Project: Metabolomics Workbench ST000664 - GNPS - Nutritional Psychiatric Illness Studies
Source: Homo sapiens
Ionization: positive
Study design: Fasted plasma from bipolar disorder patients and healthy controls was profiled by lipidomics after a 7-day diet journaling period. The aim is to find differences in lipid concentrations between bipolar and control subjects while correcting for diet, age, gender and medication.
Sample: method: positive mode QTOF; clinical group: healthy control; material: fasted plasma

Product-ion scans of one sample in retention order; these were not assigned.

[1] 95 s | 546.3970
Peak m/z;rel. int.
86.0973;42
104.1075;201
125.0003;60
184.0737;999
363.2887;31
403.2340;34
528.3431;389
529.3754;164
544.6082;37

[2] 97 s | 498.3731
Peak m/z;rel. int.
86.0973;49
104.1075;222
105.1104;80
125.0001;93
184.0740;999
185.0765;474
186.0775;344
313.2760;32
314.2829;33
315.2801;55
480.3360;529
496.7396;50

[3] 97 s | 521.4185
Peak m/z;rel. int.
104.1077;176
105.1128;63
106.1115;30
124.9991;30
166.0607;41
184.0746;654
185.0756;116
195.0353;35
223.1710;31
258.1112;27
337.2646;46
379.2942;111
391.3564;49
457.4108;27
461.2500;80
462.2346;111
462.2573;194
467.3817;126
467.4127;27
485.4048;116
503.3274;178
503.3510;47
503.3907;42
503.4111;28
503.4221;163
504.0577;28
519.7145;66
521.4252;999

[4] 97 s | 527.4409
Peak m/z;rel. int.
59.0632;229
104.1101;54
133.0780;17
133.0861;13
314.1412;13
328.2043;103
497.3359;68
510.3207;69
527.4401;999

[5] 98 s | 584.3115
Peak m/z;rel. int.
104.1077;49
133.0883;32
177.1026;28
184.0735;52
195.0369;54
196.0403;21
251.2062;37
371.0481;67
371.2310;73
372.0524;34
372.0753;51
389.0670;35
390.0647;38
391.3683;23
421.2322;64
496.3442;86
497.3401;332
497.3682;23
524.2125;27
525.2225;102
525.2465;60
531.4447;20
549.4310;41
549.4612;148
566.0784;21
567.4366;21
567.4651;63
584.3088;999

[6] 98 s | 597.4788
Peak m/z;rel. int.
59.0641;197
104.1070;160
184.0713;129
185.0858;97
296.0442;31
433.1902;92
459.2495;76
459.2748;98
476.2177;78
478.2605;52
479.2506;50
479.2687;84
496.3398;125
497.3369;362
497.3674;180
498.3445;999
498.4161;53
513.1869;74
518.3290;94
535.2879;557
536.2692;55
537.2772;82
567.3097;70
597.4753;786

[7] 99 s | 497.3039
Peak m/z;rel. int.
86.0977;53
104.1082;246
105.1113;76
125.0003;79
184.0739;999
185.0769;344
314.2763;79
479.3324;483
495.7574;53

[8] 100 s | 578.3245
Peak m/z;rel. int.
104.1061;261
181.1173;30
184.0746;128
203.0049;43
205.2164;32
221.0078;34
221.0206;84
266.0631;49
313.2990;40
403.2054;136
415.2101;61
459.2509;388
462.2669;49
462.2972;97
478.3259;115
478.3604;198
480.2812;132
481.2219;83
502.3339;34
518.2977;185
518.3270;534
519.2675;77
519.2916;52
520.3397;999
526.3042;94
543.3995;53
560.3151;152
576.4787;72

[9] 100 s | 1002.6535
Peak m/z;rel. int.
104.1076;7
475.2299;8
478.3297;39
496.3405;130
496.3710;17
510.3351;9
510.3585;30
518.2945;16
518.3103;17
518.3278;46
518.3568;6
534.2977;115
535.3055;6
754.9914;39
924.5247;16
991.5927;24
991.6677;194
991.7157;18
992.6577;24
1002.6526;999

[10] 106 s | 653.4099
Peak m/z;rel. int.
59.0636;259
104.1078;100
184.0750;179
195.0388;79
411.0569;97
459.2718;77
459.3073;151
459.3366;81
459.3501;110
496.3088;76
496.3416;149
515.3837;451
518.3182;129
526.3009;181
526.3229;118
534.2934;99
547.2658;132
593.2543;401
593.2964;100
593.3253;242
594.2798;134
594.3116;284
594.3845;84
595.3860;247
616.1592;119
618.3823;85
618.3980;85
653.4037;999

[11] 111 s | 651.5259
Peak m/z;rel. int.
59.0629;136
185.0915;9
195.0316;14
217.0211;13
295.2366;8
457.3126;6
457.3348;21
457.3593;7
472.3836;15
485.2581;14
485.2797;7
544.3318;62
547.2473;7
554.4684;8
591.4155;17
593.4980;7
634.4915;10
634.5252;7
651.5300;999

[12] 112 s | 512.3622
Peak m/z;rel. int.
86.0981;14
89.0600;19
125.0001;20
133.0875;25
184.0738;304
185.0759;159
186.0791;97
317.2427;24
327.1969;26
345.2839;14
393.3808;31
417.3705;39
423.3709;21
431.3931;44
441.3665;91
441.3928;33
459.3855;143
477.3937;272
494.3502;37
495.3997;450
512.3640;999

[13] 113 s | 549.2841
Peak m/z;rel. int.
59.0633;999
86.0960;66
116.9738;54
162.9562;79
184.0749;757
185.0773;210
195.0381;144
196.0435;52
229.0047;75
323.2703;51
324.2883;77
355.2783;50
427.0067;77
427.0341;44
429.0240;59
435.1595;44
435.1744;44
489.0296;47
489.2122;79
489.2684;63
489.2996;79
489.3332;47
490.2351;448
531.3398;66
531.3691;115
531.4391;160
532.3928;49
532.4465;82

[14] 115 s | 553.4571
Peak m/z;rel. int.
59.0621;263
184.0604;11
195.0260;43
265.1995;13
298.2911;27
359.2808;22
415.2982;8
433.2744;54
482.3751;17
491.3185;72
493.1659;86
497.0740;9
499.4620;113
518.3763;9
535.4274;18
536.3732;27
536.3975;202
536.4294;63
536.5121;36
553.4554;999

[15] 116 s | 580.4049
Peak m/z;rel. int.
184.0733;112
504.3428;63
522.3558;999
580.4065;252

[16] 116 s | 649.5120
Peak m/z;rel. int.
59.0618;97
184.0760;50
195.0337;24
195.0450;9
299.1388;41
319.1906;7
319.2133;15
359.1899;12
368.0007;30
413.3233;17
455.3163;13
474.1221;18
529.3206;47
549.3877;45
586.3787;15
586.4180;20
589.3198;20
589.3541;10
591.4081;20
591.4550;75
614.4593;25
615.4602;10
631.3979;41
631.4373;10
632.4921;9
647.3283;10
647.3696;16
649.5066;999

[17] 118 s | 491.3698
Peak m/z;rel. int.
117.0110;59
147.0198;43
165.0313;93
183.0414;178
211.1300;74
229.0022;428
239.1606;42
303.2274;33
379.1089;70
435.1707;999
491.3709;614

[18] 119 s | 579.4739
Peak m/z;rel. int.
59.0623;300
195.0357;32
217.0181;56
229.0055;25
238.9985;61
298.2769;50
299.0080;32
325.2156;103
337.2001;55
355.2164;204
373.2256;29
385.2162;42
385.2782;37
385.3010;99
435.1637;25
436.1711;70
436.1973;33
465.1797;96
480.3420;95
480.3605;26
519.2162;43
519.2382;130
519.2660;58
519.3456;32
561.3846;31
561.4548;28
561.4837;47
579.4745;999

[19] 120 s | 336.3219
Peak m/z;rel. int.
57.0713;74
71.0923;49
89.0598;172
95.0878;46
116.9684;63
123.1187;61
133.0884;138
151.0991;225
151.1465;36
152.9895;36
175.1504;101
195.0456;102
219.1806;43
237.0794;151
237.0931;56
277.0206;73
308.8949;38
318.2635;52
319.2863;999
336.3238;778

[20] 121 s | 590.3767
Peak m/z;rel. int.
100.1119;54
104.1086;34
117.0123;36
147.0118;32
184.0753;75
228.9986;260
325.2804;32
379.1251;69
435.1721;999
435.2061;46
459.3437;71
473.2622;297
491.2346;201
491.2538;63
519.4147;50
532.3202;55
532.3434;244
537.4228;92
555.4332;304
573.4072;42
573.4350;99
573.4705;53

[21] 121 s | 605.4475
Peak m/z;rel. int.
195.0367;38
217.0195;887
325.2094;999
411.0438;670
485.2818;54
507.2774;41
545.2576;57
587.4315;74
587.4572;44
588.4385;59
605.4409;390

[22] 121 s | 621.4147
Peak m/z;rel. int.
59.0634;16
100.1138;29
184.0749;84
195.0368;21
213.0503;20
259.0141;22
259.0380;16
339.2540;50
341.1856;69
411.0529;14
427.0236;67
427.2385;28
466.1797;29
504.3375;53
517.1801;23
522.3526;267
522.4232;39
561.1039;16
561.3062;8
561.3875;113
563.4036;65
563.4338;170
621.4133;999

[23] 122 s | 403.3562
Peak m/z;rel. int.
57.0720;46
59.0659;19
83.0895;33
88.0818;11
185.1390;17
195.0349;26
217.0130;189
280.9216;31
283.0052;62
283.2533;82
284.2634;103
284.2842;83
289.2226;42
343.2043;68
357.1381;69
359.1876;209
403.3543;999

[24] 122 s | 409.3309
Peak m/z;rel. int.
71.0877;66
85.1024;65
149.0603;33
151.0729;74
163.0738;30
165.0904;122
177.0919;100
179.1065;79
191.1065;74
193.1264;35
195.0338;33
195.0979;38
201.1255;62
205.1208;34
205.1644;30
215.1342;33
219.1389;52
233.1457;36
237.1517;55
243.1786;49
251.1630;88
275.1928;37
293.2103;51
307.2293;73
321.2553;50
373.3002;84
392.3335;47
409.3286;999

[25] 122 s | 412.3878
Peak m/z;rel. int.
59.0630;925
83.0840;39
100.1127;546
113.1283;45
146.8688;34
148.8922;130
165.1118;36
217.0166;815
218.0217;999
232.9572;87
232.9856;659
250.9975;112
292.0309;73
292.9814;49
293.0042;442
352.0456;67
377.3065;220
395.2540;42
395.3087;85
395.3738;113
412.3831;519

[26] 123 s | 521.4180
Peak m/z;rel. int.
104.1083;46
184.0743;188
195.0394;195
213.0482;229
259.0128;275
259.0397;66
327.2805;75
355.2856;49
357.2782;39
363.3029;39
379.2852;45
391.3570;156
401.1938;382
405.3791;109
409.1225;157
461.2181;33
465.1816;711
467.3786;177
467.4183;78
473.2642;152
479.1946;34
485.3784;51
485.4041;125
485.4440;40
492.3473;57
503.4066;760
510.3617;185
521.4214;999

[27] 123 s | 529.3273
Peak m/z;rel. int.
59.0640;24
104.1101;40
195.0325;60
335.1360;29
335.2253;201
433.2033;49
473.1277;17
492.3448;105
499.8271;18
529.3350;999

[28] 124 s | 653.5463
Peak m/z;rel. int.
59.0630;122
195.0375;19
217.0183;15
259.1602;22
294.2413;23
493.2967;45
510.3535;42
533.3465;24
548.3176;32
549.2969;108
549.3210;108
593.2498;8
593.3707;37
635.4619;69
653.5438;999

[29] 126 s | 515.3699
Peak m/z;rel. int.
59.0624;6
104.1043;20
116.9714;32
152.9894;24
195.0354;52
217.0171;43
237.1473;94
247.1642;49
247.1812;8
265.1800;66
265.1936;16
291.1867;28
301.2057;34
307.1908;26
348.2958;27
394.9583;81
434.4061;108
444.3926;10
454.9991;10
456.2975;31
457.1164;21
459.1494;21
462.3818;94
498.4086;18
498.4346;54
515.3690;999

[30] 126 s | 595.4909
Peak m/z;rel. int.
95.0879;50
184.0728;550
185.0767;188
263.2423;55
279.2351;57
375.3669;52
391.3497;80
401.1892;558
403.3673;54
405.3788;169
411.3206;66
430.3725;76
435.3560;93
448.3912;52
457.3367;43
463.3739;131
475.3144;62
524.4479;50
535.2086;111
535.3000;135
535.3248;94
542.4465;113
542.4686;57
559.4678;557
560.4704;905
577.4806;946
578.4794;55
595.4837;999

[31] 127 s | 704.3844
Peak m/z;rel. int.
184.0733;130
492.3437;48
510.3543;999
704.3904;190

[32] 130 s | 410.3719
Peak m/z;rel. int.
57.0720;18
59.0626;486
71.0857;17
100.1150;19
113.1346;16
115.0750;19
121.0266;28
149.0235;520
167.0350;30
261.1501;46
279.1532;17
352.3171;18
375.3241;29
393.2275;156
393.2612;30
393.3179;25
393.3478;27
410.3751;999

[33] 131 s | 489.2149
Peak m/z;rel. int.
147.0218;161
175.0157;34
241.0652;32
321.0294;424
377.0919;999
433.1516;771
489.2138;613

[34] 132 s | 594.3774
Peak m/z;rel. int.
184.0756;163
277.2196;31
279.2259;86
347.2824;30
449.3478;80
456.1387;32
463.3769;72
477.4042;40
478.1227;59
497.0768;129
512.1979;231
523.4481;34
535.1769;34
536.3323;43
541.4660;311
558.4599;55
559.4669;999
576.4686;188
577.4484;37
577.4752;154
577.5009;65
594.3793;799

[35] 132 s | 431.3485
Peak m/z;rel. int.
116.9666;217
134.9767;87
195.0338;698
237.0869;999
413.3267;69

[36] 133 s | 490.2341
Peak m/z;rel. int.
147.0204;233
148.0206;51
242.0719;74
321.0315;356
322.0329;261
377.0711;48
377.0904;367
378.0938;999
433.1610;90
434.1588;564
434.1931;63
447.2683;31

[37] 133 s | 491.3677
Peak m/z;rel. int.
105.0638;37
117.0248;52
130.0108;55
147.0186;37
147.0290;113
149.0263;44
149.1408;59
165.0334;46
195.0347;135
225.0750;36
321.0253;162
321.0484;65
322.0306;379
323.0272;354
377.0873;140
377.1115;47
378.0887;348
378.1089;270
379.0965;999
434.1607;339
435.1477;298
435.1643;446
435.1911;113
456.3398;103
473.3946;105
491.3687;746

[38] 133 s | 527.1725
Peak m/z;rel. int.
59.0649;11
89.0647;11
125.0013;9
133.0822;22
184.0721;61
185.0785;41
186.0772;24
186.0969;7
187.0899;5
221.1351;7
327.2006;14
328.2064;7
328.2208;11
471.0803;5
471.1054;87
471.1447;8
510.4103;49
525.4781;11
525.5801;9
527.1709;999

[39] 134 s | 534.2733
Peak m/z;rel. int.
244.9978;64
321.0303;44
377.0900;220
433.1559;999
489.2178;61
534.2743;610

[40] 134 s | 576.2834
Peak m/z;rel. int.
88.0765;141
244.9978;15
321.0318;28
377.0942;93
433.1534;349
489.2142;26
489.2381;11
520.2355;26
559.4038;14
576.2842;999

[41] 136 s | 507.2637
Peak m/z;rel. int.
147.0211;92
321.0299;222
322.0320;200
377.0926;405
378.0964;716
433.1559;111
434.1567;560
490.2215;999

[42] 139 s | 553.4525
Peak m/z;rel. int.
59.0634;162
184.0757;53
185.0766;42
195.0296;98
236.9786;60
236.9984;24
237.1494;36
295.1891;101
296.1943;255
297.2039;168
456.1082;17
456.1303;100
459.2241;17
493.2218;269
493.3169;134
495.3366;69
495.3734;69
509.1836;70
511.1727;132
512.1910;150
512.2118;396
512.2534;18
517.3577;18
517.4524;71
518.3854;18
518.4272;53
536.4347;108
553.4577;999

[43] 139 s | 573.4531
Peak m/z;rel. int.
195.0365;204
195.0524;33
256.9679;94
317.1870;210
453.1817;999
471.1944;224
495.3240;44
513.1210;89
513.2068;67
513.2364;114
513.3265;394
519.4263;98
537.2964;82
537.4217;41
541.3770;59
541.3955;50
543.3359;37
555.4400;114
569.4367;37

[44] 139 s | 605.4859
Peak m/z;rel. int.
59.0621;101
195.0355;46
217.0155;178
315.2102;19
339.2581;7
382.3084;14
411.0439;132
441.2971;31
485.2780;32
485.3020;16
486.2321;32
489.2164;8
503.2963;16
503.3153;16
503.3375;33
545.2258;17
545.3544;43
545.4111;68
547.3320;26
547.3600;43
605.4848;999

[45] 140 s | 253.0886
Peak m/z;rel. int.
59.0629;405
116.9685;733
134.9793;66
195.0357;999
253.0885;100

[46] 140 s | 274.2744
Peak m/z;rel. int.
57.0713;66
88.0788;22
117.9702;25
201.0368;49
221.1570;17
233.0179;169
239.2007;72
239.2356;72
257.1432;56
257.1806;75
257.2643;224
274.2767;999

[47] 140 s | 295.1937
Peak m/z;rel. int.
56.9677;13
116.9687;101
117.9719;20
134.9785;19
152.9889;10
162.0977;7
195.0348;158
196.0403;54
199.0258;5
237.0829;128
237.1094;9
277.2311;10
295.1956;999

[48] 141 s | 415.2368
Peak m/z;rel. int.
295.1944;999
313.2049;156
355.2187;211

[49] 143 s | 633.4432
Peak m/z;rel. int.
59.0625;24
195.0382;9
282.2517;8
299.1376;5
300.2581;10
353.1955;7
355.2055;9
377.1909;18
453.1876;14
513.3307;8
534.3438;8
573.3272;5
573.3669;6
573.4119;119
591.4256;11
615.4169;6
616.1873;7
616.4907;9
616.5307;6
631.4678;7
633.4467;999

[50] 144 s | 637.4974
Peak m/z;rel. int.
104.1077;9
184.0720;71
185.0750;14
195.0317;8
248.1709;8
321.2457;18
359.2092;9
401.2075;7
411.1674;8
443.2552;21
462.1987;7
469.3061;18
521.2643;33
524.3587;10
524.3796;17
525.3621;57
577.2137;18
577.2836;12
577.3019;23
577.3356;19
579.3551;8
581.2284;7
581.4291;78
602.4869;30
617.4734;10
635.4532;8
635.5034;10
637.4966;999

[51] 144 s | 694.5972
Peak m/z;rel. int.
100.1127;171
184.0706;21
279.2296;18
574.4132;24
577.4781;32
579.5345;588
634.4398;319
636.4492;22
636.4858;56
677.5202;18
694.5966;999
